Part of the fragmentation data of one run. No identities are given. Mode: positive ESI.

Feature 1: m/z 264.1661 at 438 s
93.033  33
121.029  1000
122.032  111
139.039  255

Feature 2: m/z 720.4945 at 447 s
177.113  12
283.264  32
284.268  27
285.272  18
311.295  128
312.300  32
717.446  23
717.484  21
718.435  14
718.475  20
720.494  1000

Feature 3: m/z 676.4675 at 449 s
184.074  20
191.144  12
284.266  39
285.269  18
311.296  21
419.226  19
673.434  18
676.468  1000

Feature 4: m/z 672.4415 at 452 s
89.060  56
133.086  110
143.084  25
144.079  27
177.115  69
178.119  37
188.102  36
221.139  30
227.123  26
283.172  30
283.266  30
311.295  1000
312.298  204
313.301  26
333.188  27
355.321  38
377.214  66
421.240  29
435.219  30
483.334  25
485.306  24
595.327  25

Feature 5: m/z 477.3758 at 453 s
81.076  45
85.026  49
97.104  42
108.090  45
125.101  47
135.114  42
160.132  43
165.093  49
167.075  42
175.066  49
186.141  54
201.178  46
207.136  43
217.163  49
221.117  43
223.065  46
230.144  43
251.047  137
257.232  72
283.264  1000
284.269  201
419.288  47

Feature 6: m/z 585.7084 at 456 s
89.060  73
107.086  40
109.100  36
117.091  32
125.096  31
133.087  105
144.077  36
177.112  68
283.174  42
311.295  1000
312.297  187
313.301  42
314.307  29
317.173  40
333.193  34
349.183  30
377.212  48
421.239  49
422.247  29
525.282  35
551.310  29
569.318  51

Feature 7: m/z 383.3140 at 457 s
91.071  40
95.085  31
96.090  34
97.067  31
119.089  31
146.068  32
157.105  32
159.114  26
161.136  30
272.097  25
273.156  35
327.209  32
383.314  1000

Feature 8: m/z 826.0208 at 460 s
129.094  112
133.066  107
133.088  115
155.110  168
184.071  179
245.135  148
279.192  117
309.186  125
311.294  1000
312.295  258
333.191  110
421.294  265
422.299  128
423.309  306
424.309  232
523.359  158
545.335  145
822.552  204
823.048  110
823.536  536
824.512  122
826.016  176

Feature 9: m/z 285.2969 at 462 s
80.062  250
81.071  213
88.077  368
93.069  412
95.085  574
97.065  301
97.098  243
102.092  250
111.052  243
116.105  250
121.102  331
130.127  250
135.042  265
135.118  647
149.140  184
150.142  221
162.116  346
172.187  228
197.129  309
226.071  235
283.156  272
285.301  1000

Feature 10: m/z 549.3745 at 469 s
97.103  55
107.088  83
135.043  51
137.138  69
141.053  53
158.122  63
161.096  51
179.107  58
193.048  58
196.143  51
197.132  60
211.139  51
223.096  71
235.092  111
236.097  51
296.338  51
297.279  61
311.295  283
435.221  51
546.340  55
547.356  134
549.375  1000

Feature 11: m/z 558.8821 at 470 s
109.104  94
111.083  52
121.104  98
130.076  52
149.134  51
151.147  57
168.109  67
175.114  51
191.149  55
233.115  204
235.120  60
249.167  58
261.145  83
292.269  52
311.295  1000
312.298  314
349.273  82
350.276  57
351.285  98
365.300  55
377.220  82
425.299  57

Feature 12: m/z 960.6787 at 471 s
87.067  48
94.075  47
133.086  58
171.139  608
172.143  59
173.153  185
184.074  47
215.165  46
221.143  45
227.125  47
227.201  1000
228.203  86
271.227  85
311.295  105
339.288  47
359.280  47
475.334  53
481.324  46
507.350  51
549.371  50
958.582  49
960.682  152

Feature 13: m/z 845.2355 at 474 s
97.100  39
109.100  51
133.087  127
177.114  71
188.103  55
221.139  49
265.169  55
265.254  54
283.262  125
309.278  1000
310.283  278
311.294  197
312.293  68
335.294  43
353.301  44
482.263  46
483.375  42
493.337  58
495.372  44
569.312  46
843.415  40
843.551  69

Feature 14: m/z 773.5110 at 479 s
89.058  26
95.085  36
109.100  32
111.117  23
133.085  41
135.117  32
177.113  43
247.243  37
265.252  91
266.256  26
283.266  28
291.270  22
309.279  1000
310.283  249
311.291  147
312.298  74
437.235  29
438.241  27
481.262  43
482.261  22
525.291  42
570.309  22

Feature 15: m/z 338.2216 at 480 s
57.972  23
91.053  38
104.994  24
105.066  25
106.072  28
115.052  74
130.085  28
146.072  116
147.043  115
150.067  53
161.096  1000
162.099  80
173.090  25
203.105  60
285.228  23
338.221  34

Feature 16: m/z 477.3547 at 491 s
157.055  73
159.120  119
175.118  73
179.192  80
185.135  73
203.107  73
211.103  65
217.083  80
221.114  53
223.132  99
251.155  77
256.252  80
311.312  87
379.335  73
474.369  82
475.344  126
475.411  70
477.354  1000

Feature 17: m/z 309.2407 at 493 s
92.027  124
105.078  67
107.051  67
109.068  137
121.104  72
131.086  65
135.044  778
136.051  61
146.072  283
147.046  52
150.068  57
161.097  1000
161.144  63
162.100  226
163.145  67
177.054  165
178.055  54
203.109  78
238.093  67
255.106  63
263.155  63

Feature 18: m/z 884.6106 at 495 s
95.083  71
133.087  216
233.120  104
247.238  70
265.255  71
283.175  77
283.264  464
284.266  286
293.211  76
309.277  1000
310.281  236
311.295  583
312.299  108
325.276  213
421.248  101
487.254  74
488.346  77
489.352  115
513.593  74
880.586  86
881.531  79
881.582  74

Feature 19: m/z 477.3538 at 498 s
95.082  58
135.084  40
137.161  44
147.078  46
154.970  47
171.018  47
193.072  40
237.108  48
250.077  47
305.182  43
306.114  30
361.190  59
362.193  67
363.199  44
417.178  44
419.272  36
475.327  32
477.355  1000

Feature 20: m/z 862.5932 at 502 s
171.137  23
199.170  41
200.174  72
227.198  47
228.204  40
247.247  19
255.231  54
257.242  19
283.264  45
284.267  20
309.280  38
311.296  93
312.296  36
325.278  20
326.276  19
333.196  20
344.184  18
427.944  16
464.307  18
859.572  29
860.578  28
862.593  1000

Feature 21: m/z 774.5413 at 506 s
199.171  39
200.175  20
201.178  20
227.201  23
228.206  27
229.204  19
283.263  18
311.295  48
771.497  12
774.542  1000

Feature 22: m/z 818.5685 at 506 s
177.114  143
189.116  102
190.118  83
283.264  128
284.268  124
309.162  92
309.275  102
311.293  329
312.299  133
375.197  113
421.244  126
533.380  88
559.358  90
561.405  86
677.441  98
699.454  102
815.406  88
815.545  154
816.445  100
816.528  218
816.573  173
818.568  1000

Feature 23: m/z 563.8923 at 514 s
123.041  44
133.098  53
177.108  55
181.122  44
195.102  65
199.167  191
203.149  59
213.116  51
227.201  1000
228.205  217
255.230  143
267.207  47
282.276  80
305.168  74
310.311  151
333.184  46
421.324  67
475.369  47
561.333  56
561.406  290
561.493  56
561.851  44

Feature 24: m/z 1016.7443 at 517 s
199.170  33
227.202  1000
228.204  140
255.231  34
271.227  29
359.278  25
1016.743  105

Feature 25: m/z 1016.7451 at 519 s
133.086  20
199.169  179
227.201  1000
228.204  182
255.232  167
271.229  31
283.263  33
359.278  29
1016.743  127

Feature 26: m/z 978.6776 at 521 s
147.117  28
199.167  42
200.174  29
227.201  141
228.202  52
229.202  37
233.116  34
255.231  34
256.235  30
311.293  81
312.296  31
349.174  29
371.207  24
499.377  31
560.529  39
659.449  33
974.727  38
975.633  59
975.730  35
976.628  35
976.703  25
978.677  1000

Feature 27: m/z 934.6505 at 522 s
199.169  21
200.173  11
227.201  179
228.204  86
229.208  45
233.116  8
255.232  26
256.233  13
309.279  16
311.296  13
478.358  9
517.386  14
930.701  23
931.584  10
931.737  21
932.638  11
932.737  24
934.651  1000

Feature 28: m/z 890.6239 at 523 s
227.201  106
228.205  83
229.207  27
886.676  18
887.669  10
890.625  1000

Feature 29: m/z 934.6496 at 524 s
89.061  52
171.139  66
172.145  60
173.145  43
223.096  52
228.206  57
283.267  67
285.270  54
309.279  172
310.281  76
311.294  84
406.120  43
437.230  68
517.386  46
588.422  43
930.695  55
931.602  46
931.664  114
931.736  160
932.627  59
932.742  96
934.650  1000

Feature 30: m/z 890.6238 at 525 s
199.169  23
200.174  13
227.200  126
228.206  106
229.207  35
255.233  10
256.236  16
309.279  42
310.281  15
311.293  11
886.672  16
886.894  10
887.654  13
887.669  14
890.624  1000

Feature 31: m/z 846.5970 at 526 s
227.201  94
228.204  63
229.206  27
309.277  12
846.599  1000

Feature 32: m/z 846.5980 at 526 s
227.200  102
228.204  63
229.206  25
309.279  26
842.640  13
846.599  1000

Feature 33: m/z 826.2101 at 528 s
89.058  32
95.085  30
109.100  32
121.100  26
123.119  25
133.087  60
177.113  76
221.140  46
227.201  57
232.129  31
247.243  31
265.250  29
283.263  39
309.279  1000
310.282  247
311.290  71
325.272  32
349.188  40
353.301  33
393.210  49
437.235  49
481.258  43

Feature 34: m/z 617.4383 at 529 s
134.102  49
151.120  57
168.119  55
240.153  63
263.094  63
273.186  67
287.945  52
305.141  123
307.191  74
315.153  59
321.184  79
331.150  90
333.167  593
334.170  195
345.206  57
346.225  50
359.222  60
413.319  53
540.001  53
599.415  71
615.427  220
617.438  1000

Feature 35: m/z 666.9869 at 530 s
115.078  198
115.111  170
117.091  469
121.102  253
157.125  188
173.153  618
199.172  267
227.132  191
231.190  219
255.162  208
255.232  344
283.265  1000
284.274  212
309.281  743
310.284  330
311.293  208
385.230  163
387.265  194
429.281  177
663.464  396
664.468  281
665.471  184

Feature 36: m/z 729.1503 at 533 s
89.058  66
133.085  96
149.133  68
157.124  52
166.091  58
177.114  80
177.163  60
247.242  107
265.254  109
266.254  64
283.176  57
283.266  49
299.258  59
309.279  1000
310.282  274
311.285  91
393.211  50
437.234  61
631.051  52
631.375  51
727.471  51
727.502  52

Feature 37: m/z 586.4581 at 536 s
99.044  53
101.063  52
105.096  49
131.086  53
134.108  51
193.091  66
207.218  53
227.125  53
301.174  79
303.190  66
305.171  63
314.277  69
319.194  53
329.210  180
330.213  52
331.189  68
355.181  58
398.354  60
411.361  1000
412.365  357
413.374  118
583.377  58

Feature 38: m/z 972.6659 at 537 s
89.060  39
133.086  109
166.090  50
177.112  103
188.103  71
210.117  58
221.137  32
243.119  31
247.240  34
265.253  63
283.263  142
284.269  33
291.270  38
299.258  42
309.279  1000
310.283  230
311.289  57
325.271  57
335.294  35
353.308  37
971.153  38
972.667  146

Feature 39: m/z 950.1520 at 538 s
89.060  67
133.085  116
144.079  34
177.112  54
188.106  47
210.118  45
247.245  27
254.143  30
265.253  55
283.265  128
284.267  40
291.264  30
299.258  69
309.279  1000
310.282  208
311.289  29
325.273  41
335.293  30
353.307  28
921.525  30
947.674  46
950.153  57

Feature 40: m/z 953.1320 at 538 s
133.088  101
144.075  68
177.114  64
188.102  59
210.120  52
265.252  119
283.266  68
284.271  72
291.267  74
292.279  52
300.260  54
309.279  1000
310.283  417
311.292  86
325.276  62
792.005  60
802.504  61
921.523  53
950.147  78
950.654  122
951.620  240
953.130  877

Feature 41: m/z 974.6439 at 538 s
89.056  80
125.096  54
133.087  142
144.081  68
177.112  86
227.201  122
281.248  54
283.173  62
283.263  73
299.258  83
309.279  1000
310.284  361
311.290  110
353.306  68
601.469  60
859.489  70
971.161  64
971.672  102
971.748  70
972.164  153
972.669  88
974.642  436

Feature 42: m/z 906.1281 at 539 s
89.061  48
133.087  127
144.077  28
177.113  104
221.140  48
247.240  37
265.252  49
266.257  37
283.176  61
283.264  327
284.267  81
291.268  35
299.259  46
309.280  1000
310.283  247
311.287  67
325.274  56
877.512  36
902.623  105
903.127  100
903.636  97
904.127  42

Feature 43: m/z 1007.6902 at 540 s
133.087  39
135.120  22
177.111  25
265.252  29
291.270  21
309.280  1000
310.283  294
311.287  43
325.274  118
326.279  32
335.295  32
353.305  49
441.355  24
1004.169  41
1004.678  26
1005.210  28
1005.707  92
1007.693  69

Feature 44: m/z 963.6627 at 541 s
133.087  20
177.114  21
265.253  29
291.267  23
309.280  1000
310.283  249
311.286  44
325.275  42
353.304  43
393.210  40
437.236  22
961.187  28
961.675  35
963.659  68

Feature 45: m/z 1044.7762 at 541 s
95.086  32
117.093  23
199.170  245
200.172  69
227.201  778
228.204  145
229.207  37
255.233  1000
256.237  171
271.230  33
283.264  221
284.267  48
299.264  45
309.279  62
343.283  39
359.275  37
965.637  32
966.130  23
966.644  27
1041.428  33
1041.972  29
1044.778  201

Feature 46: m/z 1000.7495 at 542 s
199.169  52
227.202  855
228.205  138
255.233  1000
256.236  140
257.237  21
271.227  36
283.263  54
299.259  34
1000.748  205

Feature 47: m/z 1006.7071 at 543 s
133.085  12
199.173  13
227.201  178
228.204  60
229.208  21
255.233  124
256.237  78
257.241  36
309.281  35
310.280  14
325.275  22
351.214  14
921.608  14
922.628  15
939.603  20
1002.644  15
1002.761  32
1003.674  18
1003.753  28
1004.186  14
1004.700  20
1006.708  1000

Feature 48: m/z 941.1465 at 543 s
133.086  22
135.115  21
177.112  41
255.232  25
265.252  24
291.269  29
309.279  1000
310.283  233
311.289  48
312.295  27
325.274  79
335.295  25
353.303  34
393.208  27
437.235  28
937.639  23
939.155  25
939.602  89
941.145  62

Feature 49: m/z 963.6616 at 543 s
309.279  136
310.282  42
325.274  39
961.679  1000

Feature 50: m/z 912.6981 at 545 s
227.202  970
228.204  125
255.233  1000
256.236  134
912.698  188

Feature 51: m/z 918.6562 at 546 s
227.201  89
228.204  50
229.207  19
255.233  68
256.236  65
257.238  21
309.280  53
325.276  14
914.702  16
915.702  14
918.657  1000

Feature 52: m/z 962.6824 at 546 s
147.037  62
183.140  80
199.171  93
200.175  103
227.201  86
229.206  91
255.232  94
256.234  86
297.292  61
309.279  172
333.191  62
521.381  82
819.607  61
828.525  93
877.592  85
878.089  61
878.590  67
958.729  60
959.651  129
960.147  148
960.656  150
962.684  1000

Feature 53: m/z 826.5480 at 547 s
131.074  27
133.086  43
177.113  70
188.104  25
227.201  115
239.148  25
255.233  73
265.254  32
309.279  910
310.282  202
311.295  1000
312.298  242
313.303  33
325.274  106
333.189  36
353.305  26
377.215  29
393.212  36
421.241  28
481.262  25
525.289  30
613.341  25

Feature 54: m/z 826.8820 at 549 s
133.087  91
177.110  35
221.142  39
227.202  997
228.205  180
255.233  992
256.236  211
257.240  37
265.253  52
309.280  950
310.282  249
311.295  1000
312.298  237
313.303  41
321.236  34
325.275  103
326.278  38
333.191  35
355.323  46
377.213  71
421.242  42
824.645  201

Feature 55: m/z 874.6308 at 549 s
227.202  49
228.205  38
229.208  9
255.232  56
256.237  40
257.239  15
870.678  14
874.631  1000

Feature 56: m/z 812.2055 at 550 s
89.059  34
95.085  30
109.101  31
123.115  27
133.085  60
177.112  39
188.102  32
265.251  30
309.280  904
310.283  253
311.295  1000
312.298  290
313.301  41
325.276  93
333.187  28
353.305  36
377.218  57
393.210  35
421.242  38
437.235  35
463.254  30
529.333  29

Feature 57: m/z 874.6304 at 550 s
145.106  16
191.106  14
199.172  22
227.200  64
228.207  35
229.206  22
255.235  34
256.233  23
257.239  19
283.268  39
284.269  32
309.279  27
311.297  30
312.300  28
870.613  14
870.679  19
871.595  30
871.669  14
872.221  17
872.599  42
873.069  34
874.632  1000

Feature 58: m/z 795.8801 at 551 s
89.059  40
95.086  29
121.101  33
133.086  112
163.152  24
177.113  72
221.139  25
227.200  31
265.255  38
309.280  663
310.283  215
311.296  1000
312.299  262
313.302  39
325.275  122
326.279  31
377.214  52
393.210  28
421.241  31
437.238  28
507.281  26
793.497  30

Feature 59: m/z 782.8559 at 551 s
89.061  34
109.103  25
133.088  42
177.114  48
227.202  452
228.204  70
255.232  361
256.237  75
265.253  31
309.280  888
310.283  177
311.295  1000
312.298  233
325.275  72
326.279  31
333.192  26
377.215  42
393.209  29
421.243  45
437.238  39
463.257  28
780.616  44

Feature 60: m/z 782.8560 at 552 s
133.086  51
227.201  932
228.205  161
255.233  1000
256.236  195
257.238  25
283.262  20
309.279  360
310.282  79
311.295  442
312.298  97
325.274  29
377.212  24
421.242  23
437.234  24
780.619  115

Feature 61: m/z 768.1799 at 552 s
89.060  29
109.101  20
133.087  43
144.077  23
166.090  24
177.112  38
265.254  46
309.279  689
310.282  153
311.295  1000
312.299  199
313.301  36
325.274  90
326.279  22
377.216  40
421.240  48
481.262  33
487.304  23

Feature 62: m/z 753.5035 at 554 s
95.084  31
133.087  42
144.077  34
177.114  51
227.201  76
228.203  25
247.242  35
265.252  51
309.279  869
310.282  216
311.295  1000
312.298  287
313.299  27
325.275  106
326.277  34
349.180  24
353.304  23
377.215  49
393.208  28
421.241  42
437.234  39
507.271  23

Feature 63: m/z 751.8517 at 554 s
95.087  30
121.101  29
133.086  70
144.079  32
177.115  41
227.201  94
265.256  34
283.174  33
309.279  682
310.283  168
311.295  1000
312.297  235
313.299  39
325.275  90
333.189  30
377.216  63
393.212  27
421.239  32
437.233  25
481.262  32
501.308  26
507.276  25

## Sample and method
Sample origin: Homo sapiens
Acquired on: maXis
Run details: side: Right; method: reverse phase C18, ESI positive, maXis Impact HD; material: face skin swab; extract: methanol 100%; time: lab visit; treatment: immunosuppressant therapy after organ transplant; clinical group: transplant recipients, chronic illness
Study: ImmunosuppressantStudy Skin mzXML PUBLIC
